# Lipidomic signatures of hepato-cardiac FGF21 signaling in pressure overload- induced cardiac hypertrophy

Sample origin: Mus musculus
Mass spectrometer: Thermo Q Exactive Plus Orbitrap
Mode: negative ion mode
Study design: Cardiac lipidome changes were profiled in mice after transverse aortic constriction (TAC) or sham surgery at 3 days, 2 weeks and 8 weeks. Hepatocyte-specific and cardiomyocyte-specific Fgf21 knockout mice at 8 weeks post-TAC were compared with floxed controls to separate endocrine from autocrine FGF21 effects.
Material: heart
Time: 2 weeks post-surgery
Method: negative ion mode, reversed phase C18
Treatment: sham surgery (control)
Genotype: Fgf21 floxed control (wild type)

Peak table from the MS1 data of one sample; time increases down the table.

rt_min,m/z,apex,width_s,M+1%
14.04,1032.745,7.4e4,3,55
14.05,806.609,2.2e5,4,53
14.05,202.939,1.8e5,118,-
14.05,790.588,1.2e5,3,-
14.05,670.573,1.1e5,3,-
14.05,1018.743,1.0e5,4,76
14.05,836.618,8.5e4,4,-
14.05,900.671,8.1e4,6,-
14.05,691.568,8.0e4,6,56
14.05,732.525,8.0e4,3,-
14.06,746.593,2.0e5,4,37
14.06,962.688,1.2e5,5,71
14.06,192.855,8.2e4,12,-
14.06,431.033,6.9e4,43,-
14.07,256.906,1.1e5,13,-
14.08,732.593,9.6e4,5,-
14.09,885.708,2.2e5,5,46
14.11,1009.748,1.4e5,6,-
14.11,340.860,7.5e4,17,-
14.11,451.003,6.9e4,84,-
14.12,1007.623,2.7e5,7,-
14.12,888.672,2.3e5,11,66
14.12,862.655,1.7e5,9,49
14.12,487.020,1.3e5,85,-
14.12,1034.760,1.2e5,5,59
14.12,872.676,8.1e4,20,-
14.12,615.046,7.0e4,90,-
14.12,898.692,6.2e4,6,-
14.13,876.683,2.9e5,8,66
14.13,1000.739,2.8e5,5,58
14.13,799.673,2.3e5,5,41
14.13,799.662,2.3e5,7,48
14.13,808.624,2.1e5,6,45
14.13,363.010,6.5e4,67,-
14.13,647.053,6.5e4,93,-
14.13,559.022,6.5e4,78,-
14.15,228.992,6.9e4,8,-
14.15,367.020,6.8e4,82,-
14.17,874.634,1.8e5,4,65
14.17,276.992,9.7e4,223,-
14.18,1026.755,2.8e5,8,68
14.18,348.993,6.8e4,30,-
14.20,252.991,7.1e4,33,-
14.21,771.639,1.6e5,6,-
14.21,212.997,9.6e4,8,-
14.23,760.608,2.8e5,4,-
14.23,938.687,1.1e5,7,-
14.23,176.997,1.1e5,247,-
14.23,353.025,8.9e4,49,-
14.23,810.640,7.5e4,4,-
14.23,503.016,7.3e4,14,-
14.23,418.997,7.0e4,24,-
14.24,222.884,2.4e5,6,-
14.24,812.609,1.2e5,4,-
14.24,801.622,1.0e5,9,-
14.24,1033.749,9.6e4,5,-
14.24,335.014,8.1e4,56,-
14.26,160.973,3.0e5,6,-
14.26,784.623,1.9e5,4,56
14.26,192.988,1.3e5,124,-
14.26,182.986,8.5e4,30,-
14.26,296.997,8.3e4,5,-
14.26,238.995,7.3e4,80,-
14.26,485.025,6.9e4,82,-
14.26,738.536,6.5e4,3,-
14.26,287.033,6.2e4,8,-
14.28,291.008,2.1e5,55,-
14.28,469.029,1.3e5,54,-
14.28,437.023,1.2e5,23,-
14.28,497.025,9.9e4,55,-
14.28,255.006,8.6e4,9,-
14.28,212.997,7.7e4,4,-
14.28,385.031,7.6e4,15,-
14.28,336.994,7.0e4,68,-
14.28,491.034,6.8e4,23,-
14.28,421.012,6.8e4,23,-
14.28,435.008,6.8e4,77,-
14.28,545.043,6.7e4,38,-
14.28,327.008,6.7e4,51,-
14.28,475.022,6.6e4,16,-
14.28,531.027,6.5e4,71,-
14.28,379.002,6.3e4,8,-
14.29,970.667,2.6e5,4,75
14.29,872.640,1.4e5,16,69
14.29,873.680,1.2e5,5,57
14.29,595.023,6.9e4,7,-
14.29,174.998,6.9e4,46,-
14.29,643.041,6.7e4,25,-
14.29,245.004,6.4e4,7,-
14.29,190.993,6.3e4,90,-
14.29,274.996,6.2e4,73,-
14.30,800.619,2.2e5,8,-
14.31,1057.750,2.2e5,5,74
14.31,718.637,9.7e4,3,-
14.33,212.997,7.4e4,7,-
14.34,1084.774,1.1e5,5,83
14.34,714.609,1.0e5,2,-
14.34,230.988,7.3e4,47,-
14.34,523.041,6.2e4,7,-
14.35,760.608,1.9e5,4,54
14.35,804.605,1.2e5,4,39
14.35,684.588,9.3e4,2,-
14.37,1083.765,6.2e4,5,-
14.38,984.744,1.8e5,5,62
14.38,321.018,6.5e4,88,-
14.40,206.942,1.2e5,73,-
14.43,826.635,1.7e5,4,-
14.43,256.906,1.2e5,34,-
14.44,808.615,2.6e5,3,72
14.44,711.627,9.5e4,3,-
14.46,685.611,7.3e4,3,-
14.48,782.599,2.1e5,4,42
14.49,283.782,9.2e4,19,-
14.50,201.940,1.9e5,87,-
14.50,341.885,7.9e4,20,-
14.50,260.899,7.3e4,25,-
14.51,259.901,2.6e5,36,-
14.51,1036.774,2.1e5,9,70
14.51,202.856,2.0e5,35,-
14.51,820.614,1.3e5,4,63
14.53,826.624,2.5e5,4,58
14.54,784.624,1.9e5,6,49
14.54,156.894,6.4e4,35,-
14.56,748.608,2.4e5,4,-
14.56,758.608,1.9e5,5,40
14.56,198.904,1.1e5,17,-
14.56,611.034,8.2e4,25,-
14.56,307.905,7.9e4,35,-
14.56,245.004,7.3e4,12,-
14.56,395.015,7.1e4,42,-
14.56,307.003,6.8e4,28,-
14.56,194.923,6.7e4,242,-
14.57,168.835,1.5e5,4,-
14.57,874.692,1.2e5,10,64
14.57,195.854,9.7e4,8,-
14.57,848.676,8.7e4,13,57
14.57,247.892,7.4e4,19,-
14.57,717.714,6.8e4,3,-
14.57,194.853,6.3e4,10,-
14.57,157.900,6.2e4,30,-
14.59,277.875,2.8e5,6,28
14.59,171.884,2.5e5,11,-
14.59,165.836,2.0e5,8,-
14.59,163.839,2.0e5,5,-
14.59,216.880,2.0e5,9,-
14.59,170.832,1.9e5,5,-
14.59,153.867,1.7e5,9,-
14.59,219.875,1.6e5,17,-
14.59,221.829,1.3e5,11,-
14.59,172.829,1.1e5,5,-
14.59,155.864,1.1e5,6,-
14.59,197.851,1.1e5,10,-
14.59,287.904,6.9e4,29,-
14.59,167.833,6.8e4,7,-
14.60,301.956,1.7e5,6,-
14.60,1035.765,1.3e5,8,-
14.60,220.832,1.3e5,5,-
14.60,340.941,1.3e5,34,-
14.60,314.866,1.0e5,17,-
14.60,209.822,8.6e4,11,-
14.60,212.997,8.6e4,20,-
14.60,173.881,7.0e4,17,-
14.60,226.909,6.8e4,28,-
14.61,200.851,7.3e4,29,-
14.63,706.637,2.5e5,4,-
14.63,820.614,8.4e4,3,-
14.64,786.640,1.7e5,6,51
14.66,234.820,1.1e5,12,-
14.67,161.912,1.7e5,27,-
14.67,795.480,1.1e5,5,95
14.70,1004.771,1.1e5,5,67
14.71,763.605,1.5e5,3,67
14.72,887.724,2.3e5,7,54
14.72,203.940,1.1e5,75,-
14.73,890.688,1.1e5,8,68
14.74,779.600,2.3e5,6,55
14.75,916.703,1.0e5,8,56
14.75,796.614,8.0e4,3,-
14.77,218.988,1.3e5,37,-
14.77,652.626,1.2e5,3,-
14.77,207.138,8.9e4,127,-
14.78,720.652,1.7e5,3,51
14.78,1467.935,1.4e5,6,95
14.78,698.614,8.5e4,3,-
14.79,220.887,2.6e5,4,-
14.81,1012.776,2.7e5,6,75
14.81,748.557,1.4e5,2,-
14.82,762.624,1.8e5,3,54
14.82,828.650,1.5e5,5,67
14.82,748.587,1.3e5,4,-
14.82,180.988,1.3e5,97,-
14.82,806.619,1.0e5,3,50
14.82,481.013,9.1e4,7,-
14.82,262.995,7.4e4,36,-
14.82,507.028,7.0e4,7,-
14.82,726.663,6.9e4,3,-
14.82,215.092,6.5e4,33,-
14.83,746.974,1.8e5,4,-
14.83,648.624,1.7e5,4,48
14.83,473.283,1.4e5,10,37
14.83,746.472,1.2e5,6,54
14.83,747.631,8.1e4,5,64
14.83,236.995,6.5e4,21,-
14.84,1038.791,1.7e5,6,68
14.84,648.633,1.6e5,2,51
14.84,609.558,1.4e5,10,-
14.84,1028.770,1.3e5,4,55
14.84,1096.298,6.2e4,2,-
14.85,581.527,1.3e5,10,40
14.85,678.641,7.7e4,2,-
14.87,682.637,1.2e5,4,37
14.89,481.333,8.1e4,10,-
14.90,720.653,1.5e5,3,47
14.93,1011.766,9.3e4,5,-
14.93,1037.781,8.5e4,5,-
14.97,1156.727,1.0e5,3,75
14.97,1393.918,9.0e4,8,95
14.99,1467.932,1.1e5,4,98
14.99,759.480,1.0e5,4,130
15.00,722.472,2.0e5,5,91
15.02,734.472,9.7e4,6,88
15.03,723.475,9.4e4,5,-
15.06,1259.348,6.5e4,2,116
15.09,231.931,1.8e5,109,-
15.09,1433.950,1.0e5,6,92
15.11,772.488,2.8e5,6,94
15.11,779.582,1.8e5,3,45
15.11,1032.801,7.3e4,5,93
15.14,879.459,9.3e4,9,-
15.16,201.858,9.6e4,7,-
15.16,1457.950,7.2e4,7,88
15.17,473.283,1.4e5,10,-
15.17,481.333,8.8e4,11,-
15.17,918.757,8.0e4,3,71
15.18,258.901,1.5e5,6,-
15.18,323.014,7.7e4,10,-
15.18,212.910,7.3e4,7,-
15.19,735.480,2.9e5,5,75
15.19,1483.965,1.4e5,5,116
15.19,609.558,1.0e5,14,-
15.19,192.988,8.6e4,9,-
15.20,710.471,1.7e5,4,79
15.20,1040.806,1.3e5,6,85
15.21,415.021,7.7e4,9,-
15.23,1469.946,2.9e5,9,138
15.23,1198.342,7.9e4,3,-
15.25,1476.422,1.4e5,5,129
15.26,1119.709,1.1e5,2,-
15.26,1432.936,8.9e4,5,-
15.27,232.962,2.4e5,8,-
15.32,832.463,1.8e5,7,-
15.32,735.981,7.0e4,5,-
15.34,1409.950,1.4e5,5,84
15.35,1235.855,7.6e4,4,134
15.41,234.820,7.7e4,9,-
15.42,1461.981,2.0e5,6,86
15.42,198.864,6.7e4,8,-
15.43,405.017,8.5e4,13,-
15.43,529.031,6.9e4,23,-
15.43,387.027,6.9e4,22,-
15.43,1429.956,6.7e4,3,66
15.44,258.901,2.1e5,8,-
15.44,201.858,1.5e5,7,-
15.44,291.007,9.8e4,9,-
15.44,283.001,8.7e4,8,-
15.44,308.998,7.3e4,11,-
15.44,1485.980,6.5e4,6,73
15.45,244.985,7.1e4,10,-
15.45,537.018,6.2e4,15,-
15.47,212.910,1.2e5,9,-
15.47,226.994,8.8e4,9,-
15.47,415.022,6.4e4,34,-
15.50,711.981,1.2e5,6,-
15.51,724.683,1.2e5,3,47
15.51,218.988,7.2e4,4,-
15.52,1455.966,2.3e5,5,96
15.52,1481.983,1.4e5,6,85
15.52,1213.367,1.2e5,4,115
15.53,1478.438,1.1e5,4,103
15.53,1427.979,9.5e4,6,-
15.54,711.479,1.2e5,6,-
15.54,1200.859,1.0e5,5,-
15.55,920.771,1.3e5,3,43
15.56,202.993,6.3e4,6,-
15.57,833.475,1.2e5,6,34
15.58,232.962,1.3e5,5,-
15.58,831.459,1.1e5,6,52
15.58,551.033,7.4e4,8,-
15.59,946.788,1.2e5,4,78
15.60,846.756,6.7e4,4,-
15.62,749.495,2.1e5,7,103
15.65,1187.855,8.5e4,5,145
15.66,762.503,1.6e5,5,92
15.66,1411.966,1.1e5,7,89
15.66,1213.365,6.2e4,7,-
15.67,222.884,2.6e5,6,-
15.68,1437.981,2.2e5,8,86
15.68,1198.880,1.5e5,7,84
15.68,1224.895,9.7e4,7,-
15.69,1200.357,7.4e4,4,-
15.70,861.678,8.4e4,3,-
15.71,862.685,1.1e5,4,65
15.72,1225.899,8.9e4,9,51
15.74,1407.971,1.8e5,5,83
15.76,1433.986,1.5e5,6,91
15.76,258.901,1.5e5,6,-
15.76,218.988,9.0e4,14,-
15.77,201.858,1.2e5,6,-
15.77,1242.905,6.2e4,8,81
15.80,1457.984,1.9e5,7,85
15.80,218.988,7.3e4,2,-
15.80,1480.456,6.9e4,5,105
15.82,712.488,1.2e5,4,104
15.82,1190.374,9.6e4,3,117
15.82,1176.863,8.6e4,3,114
15.88,1484.001,2.8e5,8,116
15.92,1413.982,8.9e4,7,93
15.93,726.499,2.5e5,7,-
15.93,727.001,1.1e5,7,-
15.93,1164.863,9.9e4,3,183
15.93,1177.869,9.5e4,7,189
15.93,747.982,7.8e4,7,66
15.93,737.495,7.7e4,7,116
15.93,741.498,7.0e4,4,93
15.95,724.487,2.2e5,7,83
15.95,751.510,2.0e5,6,77
15.95,1439.997,1.7e5,8,83
15.95,723.982,1.4e5,7,-
15.95,750.503,1.2e5,5,78
15.95,764.013,1.2e5,6,52
15.95,712.487,8.6e4,7,-
15.95,311.164,8.3e4,11,-
15.96,948.804,1.4e5,3,57
15.96,1100.828,9.2e4,9,87
15.97,1466.013,2.7e5,7,97
15.98,777.021,6.3e4,5,-
15.98,387.027,6.2e4,11,-
15.99,234.820,1.7e5,5,-
15.99,723.480,1.5e5,6,-
15.99,198.864,1.4e5,7,-
15.99,763.511,1.4e5,7,-
15.99,194.905,1.3e5,5,-
15.99,732.503,1.0e5,6,80
15.99,155.864,9.8e4,7,-
15.99,216.853,8.2e4,7,-
15.99,747.480,8.1e4,6,-
15.99,1202.878,7.9e4,6,136
15.99,1177.365,7.6e4,6,-
15.99,748.486,7.2e4,5,46
16.00,201.858,2.8e5,7,-
16.00,163.839,2.3e5,5,-
16.00,212.910,2.2e5,5,-
16.00,165.836,2.1e5,4,-
16.00,161.912,1.5e5,5,-
16.00,153.867,1.4e5,7,-
16.00,219.832,1.4e5,5,-
16.00,1189.871,1.2e5,6,124
16.00,974.820,9.4e4,4,75
16.00,202.856,8.1e4,6,-
16.00,259.901,8.0e4,6,-
16.00,174.860,6.9e4,7,-
16.02,243.899,1.7e5,5,-
16.02,180.858,1.1e5,7,-
16.02,192.855,9.7e4,5,-
16.02,170.832,8.8e4,4,-
16.02,178.858,8.8e4,5,-
16.02,189.860,7.7e4,5,-
16.02,177.859,7.7e4,7,-
16.02,216.880,7.5e4,5,-
16.02,325.181,7.2e4,43,-
16.02,167.833,7.1e4,6,-
16.02,277.875,6.5e4,8,-
16.03,1226.911,2.6e5,7,89
16.03,243.953,1.7e5,4,-
16.03,190.858,1.4e5,5,-
16.03,1409.987,7.3e4,7,99
16.04,1375.965,6.2e4,4,44
16.06,207.138,7.9e4,14,-
16.07,483.009,6.6e4,33,-
16.09,1436.002,2.1e5,7,78
16.14,1486.017,2.2e5,6,93
16.15,726.503,2.3e5,5,-
16.15,1192.389,7.0e4,3,94
16.19,340.204,6.9e4,68,-
16.23,180.858,1.8e5,29,-
16.23,178.858,1.2e5,15,-
16.23,182.861,8.2e4,15,-
16.23,1442.012,7.0e4,9,80
16.24,199.850,1.2e5,7,-
16.24,174.860,1.1e5,35,-
16.26,739.511,3.0e5,7,114
16.26,713.496,1.4e5,6,83
16.26,752.519,1.4e5,7,118
16.26,738.503,1.3e5,7,114
16.26,158.889,6.4e4,11,-
16.28,164.838,2.4e5,8,-
16.28,242.176,2.0e5,9,-
16.28,194.905,2.0e5,8,-
16.28,727.005,2.0e5,7,62
16.28,342.856,1.7e5,9,-
